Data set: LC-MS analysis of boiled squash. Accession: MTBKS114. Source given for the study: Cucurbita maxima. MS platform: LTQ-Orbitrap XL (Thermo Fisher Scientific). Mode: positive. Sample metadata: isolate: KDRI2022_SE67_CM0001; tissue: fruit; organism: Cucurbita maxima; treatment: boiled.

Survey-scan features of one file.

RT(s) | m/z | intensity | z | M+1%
833 | 385.170 | 1.2e5 | - | -
833 | 295.102 | 6.6e4 | - | -
833 | 430.228 | 6.5e4 | - | -
833 | 696.292 | 6.4e4 | - | -
835 | 358.171 | 5.8e5 | 1 | 14
835 | 386.202 | 2.5e5 | 1 | 16
835 | 363.126 | 6.3e4 | - | -
835 | 282.120 | 5.9e4 | - | -
837 | 310.186 | 2.3e5 | 1 | 13
838 | 173.076 | 2.1e5 | 2 | 20
838 | 298.186 | 1.5e5 | 1 | 12
838 | 345.144 | 9.3e4 | - | -
838 | 150.073 | 8.1e4 | - | -
838 | 140.034 | 5.9e4 | - | -
840 | 420.107 | 7.0e4 | - | -
840 | 312.202 | 6.5e4 | - | -
840 | 344.582 | 6.4e4 | - | -
842 | 202.126 | 5.9e5 | - | -
842 | 443.159 | 3.6e5 | 1 | 18
842 | 688.156 | 1.5e5 | 1 | 22
844 | 146.063 | 6.0e4 | - | -
844 | 422.166 | 6.0e4 | - | -
845 | 444.244 | 5.2e5 | 1 | 19
845 | 237.133 | 4.1e5 | 1 | 11
845 | 416.212 | 2.8e5 | 1 | 18
845 | 421.168 | 6.4e4 | - | -
845 | 374.939 | 6.3e4 | - | -
845 | 423.144 | 5.9e4 | - | -
847 | 413.144 | 4.6e5 | 1 | 19
847 | 377.123 | 3.5e5 | 1 | 21
847 | 483.108 | 2.0e5 | 1 | 20
847 | 825.281 | 1.8e5 | 1 | 46
847 | 842.308 | 1.5e5 | 1 | 39
847 | 828.350 | 1.5e5 | 1 | 35
847 | 1016.484 | 1.2e5 | 2 | 118
847 | 309.118 | 8.4e4 | - | -
847 | 665.255 | 8.0e4 | 1 | 45
847 | 217.155 | 7.3e4 | - | -
847 | 451.100 | 6.9e4 | - | -
847 | 247.129 | 6.8e4 | - | -
849 | 434.123 | 3.8e5 | - | -
849 | 560.183 | 2.8e5 | 1 | 25
849 | 435.126 | 2.6e5 | 1 | 16
850 | 298.114 | 8.6e4 | - | -
852 | 345.529 | 5.8e4 | - | -
854 | 426.161 | 8.4e4 | - | -
854 | 207.050 | 7.2e4 | - | -
854 | 224.076 | 5.7e4 | - | -
855 | 476.176 | 2.0e5 | 1 | 22
855 | 443.155 | 1.0e5 | - | -
855 | 372.169 | 7.0e4 | - | -
855 | 259.129 | 6.0e4 | - | -
857 | 344.137 | 7.2e4 | - | -
859 | 295.102 | 3.0e5 | 1 | 9
859 | 377.142 | 1.4e5 | - | -
859 | 223.118 | 1.2e5 | - | -
859 | 235.175 | 1.2e5 | - | -
859 | 163.060 | 1.1e5 | - | -
859 | 310.186 | 1.0e5 | - | -
859 | 235.186 | 9.7e4 | - | -
859 | 379.118 | 9.4e4 | - | -
859 | 726.339 | 9.0e4 | - | -
859 | 355.160 | 8.7e4 | - | -
859 | 231.628 | 8.0e4 | - | -
859 | 393.115 | 7.3e4 | - | -
859 | 259.081 | 7.2e4 | - | -
859 | 205.043 | 5.9e4 | - | -
862 | 534.239 | 2.1e5 | 1 | 23
862 | 261.090 | 8.6e4 | - | -
862 | 190.107 | 7.4e4 | - | -
862 | 564.229 | 7.3e4 | 1 | 30
862 | 250.128 | 6.9e4 | - | -
862 | 562.270 | 5.9e4 | 1 | 18
862 | 382.171 | 5.7e4 | - | -
864 | 436.218 | 4.2e5 | 1 | 17
864 | 419.191 | 1.9e5 | 1 | 18
864 | 464.249 | 1.7e5 | 1 | 23
864 | 221.117 | 1.2e5 | - | -
864 | 239.128 | 6.6e4 | - | -
865 | 628.260 | 2.3e5 | 1 | 36
865 | 192.065 | 1.8e5 | 1 | 13
865 | 279.101 | 1.5e5 | - | -
865 | 622.213 | 1.1e5 | 1 | 23
865 | 370.172 | 1.0e5 | - | -
865 | 441.173 | 6.4e4 | - | -
865 | 250.093 | 6.2e4 | - | -
865 | 245.065 | 6.1e4 | - | -
867 | 215.048 | 2.8e5 | 1 | 8
867 | 164.071 | 2.6e5 | - | -
867 | 255.134 | 2.3e5 | 1 | 16
867 | 419.145 | 1.7e5 | - | -
869 | 367.150 | 4.2e5 | 1 | 16
870 | 286.074 | 1.7e5 | - | -
870 | 402.197 | 8.0e4 | - | -
870 | 399.186 | 7.0e4 | - | -
872 | 430.228 | 8.5e4 | - | -
872 | 121.086 | 6.0e4 | - | -
874 | 436.181 | 3.7e5 | 1 | 15
874 | 434.123 | 1.2e5 | - | -
874 | 107.049 | 7.7e4 | - | -
874 | 464.213 | 7.2e4 | - | -
875 | 814.988 | 1.1e5 | 1 | 30
875 | 551.853 | 6.3e4 | - | -
875 | 297.108 | 6.3e4 | - | -
875 | 818.982 | 5.8e4 | 1 | 28
875 | 322.198 | 5.7e4 | - | -
877 | 328.139 | 2.0e5 | 1 | 16
881 | 166.086 | 3.5e5 | - | -
881 | 310.186 | 1.6e5 | 1 | 14
881 | 492.184 | 9.5e4 | - | -
881 | 219.134 | 8.8e4 | - | -
881 | 115.039 | 7.1e4 | - | -
882 | 470.223 | 4.2e5 | 1 | 18
882 | 442.192 | 1.8e5 | 1 | 16
882 | 415.171 | 1.6e5 | - | -
882 | 413.202 | 1.5e5 | - | -
882 | 235.186 | 1.3e5 | - | -
882 | 260.160 | 1.0e5 | - | -
882 | 215.103 | 9.3e4 | - | -
884 | 372.169 | 5.9e4 | - | -
885 | 421.113 | 3.8e5 | 1 | 21
885 | 120.081 | 3.8e5 | - | -
885 | 403.102 | 3.2e5 | 1 | 21
885 | 372.186 | 2.7e5 | 1 | 14
885 | 502.192 | 1.6e5 | 1 | 21
885 | 400.217 | 1.4e5 | - | -
887 | 560.183 | 1.5e5 | - | -
887 | 520.239 | 6.7e4 | - | -
889 | 220.118 | 5.3e5 | 1 | 7
889 | 622.213 | 2.6e5 | 1 | 26
889 | 990.444 | 9.9e4 | 1 | 46
889 | 406.129 | 8.2e4 | - | -
889 | 355.150 | 5.8e4 | - | -
890 | 420.126 | 2.2e5 | 1 | 13
892 | 167.084 | 3.0e5 | 1 | 7
892 | 482.202 | 1.8e5 | - | -
893 | 384.187 | 4.7e5 | 1 | 20
893 | 149.060 | 3.8e5 | 1 | 9
893 | 167.083 | 3.2e5 | 1 | 6
893 | 331.165 | 2.0e5 | - | -
893 | 625.275 | 1.9e5 | 1 | 26
893 | 432.222 | 1.6e5 | - | -
893 | 261.087 | 1.2e5 | - | -
893 | 685.281 | 1.2e5 | - | -
893 | 1266.776 | 8.2e4 | 1 | 65
893 | 557.158 | 6.6e4 | - | -
893 | 131.049 | 6.1e4 | - | -
893 | 546.254 | 5.8e4 | - | -
895 | 460.181 | 9.2e4 | - | -
896 | 486.215 | 6.2e4 | - | -
898 | 359.103 | 7.3e4 | - | -
899 | 384.115 | 3.4e5 | 1 | 14
899 | 311.124 | 2.1e5 | 1 | 16
899 | 286.074 | 1.6e5 | - | -
899 | 391.139 | 9.2e4 | - | -
899 | 444.186 | 7.6e4 | 1 | 25
899 | 195.123 | 6.5e4 | - | -
901 | 240.180 | 2.6e5 | 1 | 8
901 | 307.150 | 1.1e5 | - | -
901 | 235.175 | 1.1e5 | - | -
901 | 409.149 | 5.8e4 | - | -
902 | 307.092 | 2.6e5 | 1 | 13
902 | 262.092 | 1.7e5 | - | -
902 | 231.097 | 1.6e5 | 1 | 10
902 | 469.145 | 1.3e5 | 1 | 23
902 | 486.172 | 8.8e4 | 1 | 15
902 | 514.203 | 8.6e4 | 1 | 29
902 | 357.716 | 7.4e4 | - | -
902 | 272.095 | 6.0e4 | - | -
904 | 312.130 | 7.5e4 | - | -
906 | 209.092 | 4.2e5 | 1 | 9
906 | 368.097 | 2.0e5 | 1 | 18
906 | 355.150 | 1.2e5 | - | -
906 | 215.048 | 8.9e4 | - | -
906 | 326.181 | 6.1e4 | - | -
907 | 191.121 | 1.3e5 | - | -
907 | 310.186 | 1.2e5 | 1 | 11
907 | 189.123 | 1.2e5 | - | -
907 | 412.146 | 8.8e4 | - | -
907 | 203.129 | 6.8e4 | - | -
911 | 188.038 | 1.2e5 | - | -
912 | 227.103 | 2.5e5 | 1 | 9
912 | 272.160 | 1.8e5 | 1 | 10
912 | 219.134 | 1.7e5 | - | -
912 | 384.186 | 1.5e5 | - | -
912 | 356.155 | 7.5e4 | - | -
912 | 339.128 | 6.9e4 | - | -
914 | 321.081 | 1.6e5 | - | -
914 | 338.108 | 1.1e5 | - | -
914 | 339.155 | 1.0e5 | - | -
914 | 228.069 | 9.6e4 | - | -
916 | 338.181 | 3.9e5 | 1 | 12
916 | 310.149 | 1.3e5 | - | -
916 | 434.123 | 8.7e4 | 1 | 27
916 | 293.123 | 6.9e4 | - | -
916 | 312.695 | 5.9e4 | - | -
917 | 235.185 | 1.3e5 | - | -
917 | 235.185 | 1.3e5 | - | -
917 | 235.175 | 1.1e5 | - | -
917 | 414.197 | 8.7e4 | - | -
